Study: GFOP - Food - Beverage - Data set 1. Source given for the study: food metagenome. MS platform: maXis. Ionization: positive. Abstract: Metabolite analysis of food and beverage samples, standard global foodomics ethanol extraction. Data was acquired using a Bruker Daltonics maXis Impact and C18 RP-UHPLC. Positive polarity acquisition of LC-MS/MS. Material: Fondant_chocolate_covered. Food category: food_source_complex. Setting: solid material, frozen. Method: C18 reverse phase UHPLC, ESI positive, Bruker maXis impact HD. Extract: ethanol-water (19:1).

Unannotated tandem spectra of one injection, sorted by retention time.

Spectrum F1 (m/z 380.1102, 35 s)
m/z intensity
132.100 32
138.066 144
154.087 28
181.071 801
182.074 68
200.086 18
201.125 23
202.046 19
203.053 999
203.141 19
204.059 31
216.121 22
219.018 60
219.049 32
221.063 101
237.029 136
255.040 189
273.051 326
274.052 29
297.048 37
315.062 27
374.088 19

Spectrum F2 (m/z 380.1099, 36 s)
m/z intensity
132.099 20
137.082 25
138.065 122
154.085 25
163.059 22
181.071 999
182.074 97
200.091 25
201.122 46
202.044 22
202.083 20
203.053 970
203.137 38
204.056 43
219.018 77
221.064 119
237.028 100
255.040 192
256.041 20
273.050 316
297.050 31
315.056 20

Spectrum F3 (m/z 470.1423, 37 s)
m/z intensity
138.064 79
181.071 999
182.073 82
219.019 35
237.028 65
255.040 95
273.049 187
274.052 21
275.102 21
279.041 20
289.125 93
297.050 61
315.060 38
399.084 70
403.106 77
405.101 49
417.095 233
418.096 42
421.114 28
423.112 33
435.104 33
467.155 31

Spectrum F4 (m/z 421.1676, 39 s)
m/z intensity
138.063 40
181.071 167
225.158 119
238.072 21
242.100 53
242.185 207
243.192 23
244.051 45
245.099 22
259.996 38
263.053 22
273.051 36
287.111 22
385.091 114
386.100 19
403.105 949
404.108 159
405.100 135
406.106 22
411.152 21
419.151 330
421.168 999

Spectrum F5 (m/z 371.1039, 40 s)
m/z intensity
110.069 33
122.053 26
137.079 24
138.065 288
143.115 30
156.076 45
181.070 999
182.075 88
189.122 29
199.067 33
200.045 28
209.045 23
219.019 23
237.024 29
261.030 35
273.052 61
279.036 28
297.046 77
298.047 23
358.108 25

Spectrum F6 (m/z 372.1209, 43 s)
m/z intensity
110.070 43
137.081 35
138.066 231
139.071 21
156.075 39
163.064 30
181.072 999
182.073 120
195.111 53
197.129 31
199.069 29
200.040 42
209.057 21
213.124 23
259.067 25
273.055 35
279.040 29
292.085 30
297.046 35

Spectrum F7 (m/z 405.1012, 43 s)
m/z intensity
120.079 94
138.068 79
141.101 135
169.097 51
181.071 510
182.074 52
195.147 77
203.052 49
211.107 679
212.120 63
222.073 90
223.105 999
224.109 131
228.083 47
228.134 176
261.053 44
284.049 41
302.106 49
320.196 101
385.094 173
403.107 873
405.097 69

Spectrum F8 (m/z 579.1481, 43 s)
m/z intensity
181.071 999
182.074 96
203.054 86
218.059 77
221.040 72
223.105 210
237.025 71
237.105 63
255.037 163
273.050 216
277.000 245
295.013 79
297.054 98
313.018 96
385.097 129
399.084 182
403.106 626
404.105 59
417.095 679
418.099 81
421.116 303
425.147 95

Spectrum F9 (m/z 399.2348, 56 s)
m/z intensity
70.065 35
84.043 57
86.096 146
112.085 51
114.101 46
115.084 85
116.070 234
129.066 192
156.113 28
158.091 478
159.094 46
169.131 38
175.118 391
176.122 48
183.113 36
197.128 717
198.129 111
229.118 29
271.176 57
357.211 43
382.207 51
399.235 999

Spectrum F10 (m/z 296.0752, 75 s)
m/z intensity
89.038 45
117.032 120
135.041 291
136.047 46
145.028 171
163.038 999
164.040 56
165.058 46

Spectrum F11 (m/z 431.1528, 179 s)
m/z intensity
127.036 46
151.042 17
286.150 49
287.109 114
289.127 42
321.087 26
329.116 26
369.152 315
370.153 58
371.093 17
371.133 109
371.163 98
372.140 17
373.147 40
413.143 28
415.152 17
431.152 999

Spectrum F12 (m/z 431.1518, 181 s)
m/z intensity
127.036 25
145.048 18
163.039 21
202.066 20
287.080 19
287.110 128
288.114 19
289.123 48
321.089 31
329.088 39
329.119 24
331.136 17
369.151 338
370.155 46
371.132 140
371.167 87
372.174 15
373.143 40
374.153 16
413.141 25
415.158 22
431.153 999

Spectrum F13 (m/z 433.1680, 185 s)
m/z intensity
123.044 81
127.037 46
139.045 26
147.046 28
151.035 25
163.039 38
165.055 25
247.062 41
265.065 47
289.128 56
371.169 228
372.168 55
373.148 102
431.159 33
433.168 999

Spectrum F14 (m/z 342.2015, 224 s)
m/z intensity
86.097 21
89.038 18
117.032 60
119.047 104
120.078 17
131.054 16
135.043 221
136.072 18
138.089 20
145.027 215
147.042 364
148.048 26
156.072 24
162.087 16
163.039 999
164.040 55
183.114 37
185.164 36
192.102 66
193.106 21
209.105 21
255.114 18

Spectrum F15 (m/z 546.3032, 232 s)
m/z intensity
86.093 74
120.078 98
166.084 61
209.092 41
218.104 57
240.144 127
251.109 39
268.139 307
269.141 64
279.169 45
286.151 76
315.122 47
333.131 63
336.198 63
353.232 52
399.235 253
400.238 64
546.305 999

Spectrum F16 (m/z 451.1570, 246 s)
m/z intensity
120.075 41
151.037 53
163.037 33
205.128 52
289.066 47
299.058 36
303.086 60
307.114 84
389.154 164
390.159 62
391.131 101
451.158 999

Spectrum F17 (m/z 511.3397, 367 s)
m/z intensity
291.039 22
467.351 160
468.352 40
511.340 999

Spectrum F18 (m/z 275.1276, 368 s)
m/z intensity
101.023 65
105.068 73
119.084 54
127.038 67
134.071 55
145.064 117
153.016 193
157.096 62
159.079 66
175.110 61
187.077 60
187.109 97
188.114 59
191.068 72
201.129 51
203.105 63
215.103 65
217.086 51
229.120 256
231.102 51
233.081 76
275.128 999

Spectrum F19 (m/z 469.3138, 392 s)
m/z intensity
123.109 40
299.074 219
421.186 71
469.314 999

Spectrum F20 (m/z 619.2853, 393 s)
m/z intensity
176.991 89
203.052 66
265.007 221
283.020 509
337.273 406
338.277 112
357.053 89
377.268 60
393.970 59
413.977 62
415.972 67
439.222 359
440.222 82
455.987 58
457.233 207
458.234 51
473.198 95
475.992 103
477.988 138
540.006 362
558.018 142
619.286 999

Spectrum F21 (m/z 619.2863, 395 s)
m/z intensity
176.992 91
203.052 74
265.007 183
283.018 506
337.274 380
338.274 103
357.055 61
377.267 67
393.973 81
413.977 51
415.972 52
439.222 349
440.223 58
455.987 64
457.233 223
458.234 60
473.199 63
475.991 85
477.989 183
540.005 416
558.015 173
619.286 999

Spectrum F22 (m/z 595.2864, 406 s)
m/z intensity
109.100 30
176.992 82
203.049 110
265.007 256
283.019 631
284.021 32
285.022 30
313.274 717
314.277 176
315.284 38
337.274 92
339.287 434
340.292 73
353.267 51
357.057 96
415.222 376
416.227 114
433.234 240
434.235 83
473.190 28
577.275 29
595.288 999

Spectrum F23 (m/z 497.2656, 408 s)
m/z intensity
184.072 121
195.002 98
337.207 53
337.271 238
338.272 61
377.269 86
439.221 97
440.224 56
457.178 55
457.232 999
458.233 179
471.196 58
473.201 175

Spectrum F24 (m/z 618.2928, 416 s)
m/z intensity
155.009 70
176.991 91
203.051 68
265.008 179
265.252 35
283.018 352
331.951 35
339.289 999
340.292 182
357.052 52
379.282 75
393.970 54
413.976 44
415.971 54
441.237 286
442.237 46
455.985 43
459.249 152
475.998 55
477.991 129
540.007 309
558.017 138

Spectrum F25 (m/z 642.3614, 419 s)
m/z intensity
97.100 27
122.059 82
140.069 120
152.070 132
153.072 25
170.080 70
188.091 414
189.094 28
206.101 79
220.037 108
276.062 38
294.074 89
339.289 999
340.292 226
540.307 137
541.314 52
558.319 338
559.323 127
560.321 32
588.322 51
606.340 46
624.344 31

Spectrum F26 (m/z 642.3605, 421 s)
m/z intensity
104.107 78
122.058 51
134.058 55
140.069 125
152.069 81
170.081 95
184.074 43
188.091 437
206.099 149
220.034 104
294.074 93
339.289 999
340.293 325
341.295 59
540.310 196
558.320 341
559.324 182
588.330 60
624.336 50

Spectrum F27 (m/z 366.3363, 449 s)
m/z intensity
95.084 42
123.117 45
149.133 41
203.053 109
307.264 999
308.265 248
366.336 230

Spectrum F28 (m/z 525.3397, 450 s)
m/z intensity
104.104 38
124.998 22
184.072 698
185.074 32
227.202 15
258.109 13
339.289 10
341.310 38
342.310 15
522.362 16
523.318 18
525.341 999

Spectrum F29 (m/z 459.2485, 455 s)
m/z intensity
95.083 31
120.966 116
135.119 34
155.010 40
163.110 42
164.112 35
176.989 36
195.002 369
337.275 68
339.289 717
340.255 31
340.292 224
361.274 38
379.281 93
441.235 95
459.248 999

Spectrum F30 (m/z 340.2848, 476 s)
m/z intensity
83.084 102
95.085 104
97.102 98
107.087 81
109.100 126
123.116 75
133.099 100
137.094 84
142.158 450
143.161 72
147.113 107
154.120 223
161.127 75
172.132 210
182.192 102
263.235 170
280.260 686
283.262 152
298.273 999
299.277 137
322.274 99
340.286 656

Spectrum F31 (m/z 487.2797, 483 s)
m/z intensity
83.083 33
148.996 293
176.990 33
211.071 237
223.031 105
229.085 36
329.100 257
330.101 45
339.288 201
340.302 50
347.111 313
348.114 72
379.280 74
441.240 36
459.248 33
470.266 37
485.253 40
487.280 999

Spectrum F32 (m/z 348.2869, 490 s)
m/z intensity
109.077 99
329.301 51
348.287 999

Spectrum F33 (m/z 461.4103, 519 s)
m/z intensity
121.106 13
153.137 35
179.152 49
277.178 22
309.279 572
310.283 129
339.288 18
458.356 26
459.312 22
459.391 17
461.410 999

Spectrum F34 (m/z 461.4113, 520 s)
m/z intensity
97.059 18
153.138 81
179.154 68
184.074 17
277.178 19
309.279 615
310.283 159
311.284 17
459.392 37
461.409 999

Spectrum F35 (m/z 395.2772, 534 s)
m/z intensity
95.085 71
114.089 71
116.973 68
131.000 80
160.989 68
170.995 91
173.011 117
174.988 182
177.002 96
184.990 79
187.005 81
189.007 171
191.003 111
199.000 88
199.025 64
213.041 86
257.212 186
327.170 73
329.176 92
349.187 81
393.297 226
395.277 999

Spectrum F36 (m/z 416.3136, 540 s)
m/z intensity
136.073 27
163.121 180
164.127 29
180.149 87
416.314 999

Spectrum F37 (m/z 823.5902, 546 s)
m/z intensity
86.095 10
184.072 227
185.075 36
365.109 12
381.293 12
421.293 17
422.293 19
467.335 35
468.338 12
819.596 22
820.549 18
820.595 29
821.544 9
821.600 14
823.592 999

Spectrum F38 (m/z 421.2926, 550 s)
m/z intensity
84.080 49
140.142 999
147.089 68
165.104 49
419.436 48
421.292 106

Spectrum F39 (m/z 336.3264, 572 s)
m/z intensity
72.081 36
83.083 6
98.059 238
99.062 10
112.075 6
126.090 29
128.105 6
140.106 83
142.118 6
154.120 56
168.136 39
169.140 8
182.152 29
196.169 25
210.183 14
224.198 12
238.214 6
252.232 15
266.249 7
280.263 14
294.276 11
336.326 999

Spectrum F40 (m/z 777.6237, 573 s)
m/z intensity
125.000 17
147.114 11
184.072 178
243.209 11
259.206 17
261.221 42
335.257 146
336.260 39
337.271 21
377.303 133
378.312 22
423.309 999
424.313 239
425.316 31
428.352 12
432.349 15
599.498 11
603.535 16
613.479 19
614.483 14
615.501 14
774.568 15

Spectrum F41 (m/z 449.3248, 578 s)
m/z intensity
135.092 68
163.088 58
163.121 999
164.125 203
165.104 39
175.120 55
180.148 186
181.147 44
184.074 44
187.032 101
191.116 81
193.132 125
211.141 44
431.359 47
446.412 436
447.373 53
447.416 253
447.468 90
449.325 149

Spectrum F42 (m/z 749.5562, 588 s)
m/z intensity
184.072 28
313.274 18
321.239 8
335.259 15
451.303 259
452.305 50
453.309 9
605.547 5
747.553 5
749.555 999

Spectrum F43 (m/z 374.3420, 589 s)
m/z intensity
91.053 999
92.057 88
110.060 28
121.075 41
374.342 576

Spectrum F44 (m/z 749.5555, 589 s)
m/z intensity
184.072 78
261.221 5
313.275 9
321.239 12
335.262 11
451.303 292
452.307 62
453.300 11
749.553 999

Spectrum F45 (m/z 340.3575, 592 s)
m/z intensity
88.075 31
102.090 33
116.106 16
130.121 11
144.138 10
284.294 844
285.298 143
286.301 15
340.358 999

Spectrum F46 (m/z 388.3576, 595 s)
m/z intensity
103.053 30
105.069 999
106.072 81
109.101 11
122.095 258
123.098 22
135.090 41
284.294 73
285.297 16
388.357 616

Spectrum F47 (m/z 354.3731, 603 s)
m/z intensity
88.075 13
102.090 14
116.106 7
144.137 7
158.153 11
172.169 7
284.294 389
285.298 74
286.300 7
354.373 999

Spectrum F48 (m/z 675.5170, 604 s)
m/z intensity
184.073 10
321.238 145
322.243 34
323.249 10
338.342 444
339.345 105
340.349 11
377.266 126
378.269 42
575.502 14
577.526 13
672.496 52
673.502 44
675.519 999

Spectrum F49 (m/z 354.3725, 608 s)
m/z intensity
86.095 69
88.070 27
95.085 15
102.090 23
158.152 21
282.284 19
284.295 453
285.296 105
298.308 32
299.320 14
354.374 999

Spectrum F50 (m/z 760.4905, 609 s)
m/z intensity
120.965 401
145.997 48
164.007 999
184.072 359
262.253 76
263.240 47
280.263 88
298.271 49
439.222 72
580.531 213
581.536 106
597.488 493
598.493 212
598.538 105
599.496 58
601.521 57
619.471 796
620.474 367
621.476 67
717.449 493
718.452 203
760.490 857

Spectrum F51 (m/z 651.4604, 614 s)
m/z intensity
128.071 21
135.115 16
173.092 59
277.185 13
317.209 91
318.207 18
335.259 27
373.235 46
409.312 16
648.487 46
649.438 27
649.497 94
651.461 999

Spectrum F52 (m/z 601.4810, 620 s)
m/z intensity
303.226 15
319.238 11
321.239 386
322.243 94
323.241 13
557.501 9
599.468 79
601.481 999

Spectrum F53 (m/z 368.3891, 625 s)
m/z intensity
97.098 6
102.091 16
116.106 17
144.136 13
149.133 10
200.200 7
312.326 616
313.328 134
314.326 8
366.371 12
368.389 999

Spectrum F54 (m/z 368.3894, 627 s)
m/z intensity
312.326 669
313.329 116
366.371 28
368.389 999

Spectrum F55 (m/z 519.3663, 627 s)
m/z intensity
109.104 33
135.113 56
235.179 36
243.159 37
297.204 105
298.213 37
319.189 35
327.252 83
349.232 31
409.331 180
410.336 57
431.317 68
499.424 43
517.371 68
517.438 56
519.367 999

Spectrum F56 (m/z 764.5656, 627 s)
m/z intensity
184.072 23
482.311 6
764.566 999

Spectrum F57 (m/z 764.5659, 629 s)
m/z intensity
184.072 21
764.566 999

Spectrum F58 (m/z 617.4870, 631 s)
m/z intensity
331.952 16
335.222 13
337.278 14
351.960 15
373.282 739
374.283 157
375.284 32
391.297 15
393.968 55
413.977 23
415.969 22
455.989 42
457.982 30
475.992 31
477.987 72
540.006 190
541.011 14
549.440 13
558.018 81
614.475 20
615.476 17
617.487 999

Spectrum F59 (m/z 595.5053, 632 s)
m/z intensity
95.085 17
115.086 999
116.087 59
141.064 89
237.222 43
305.296 28
309.290 38
313.272 19
333.288 140
334.290 30
339.288 22
351.301 454
352.303 91
369.281 31
369.311 66
370.280 17
429.332 21
430.336 21
592.434 49
593.436 23
593.473 26
595.510 38

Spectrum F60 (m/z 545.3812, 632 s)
m/z intensity
99.080 84
121.101 30
135.114 54
146.057 44
158.058 70
175.088 32
176.066 68
243.159 160
244.160 40
262.249 50
263.237 34
265.143 67
407.319 102
429.292 58
435.342 169
436.352 48
437.355 41
457.332 48
543.404 31
545.381 999

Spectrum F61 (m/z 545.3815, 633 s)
m/z intensity
99.076 38
109.099 34
176.073 42
243.159 241
244.164 44
265.138 70
303.227 53
407.317 93
408.315 38
429.295 59
435.346 144
457.329 96
543.440 44
543.523 48
545.383 999

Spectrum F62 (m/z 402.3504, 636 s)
m/z intensity
108.058 67
109.061 50
135.078 45
136.050 377
137.030 46
137.059 999
138.063 250
139.065 48
149.058 64
150.067 177
151.070 49
162.072 57
163.077 60
177.090 763
178.093 117
191.105 81
400.367 47
402.347 426

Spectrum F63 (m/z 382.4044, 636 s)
m/z intensity
88.074 7
102.091 11
116.106 7
158.152 9
172.167 6
310.311 5
312.326 282
313.329 65
382.405 999
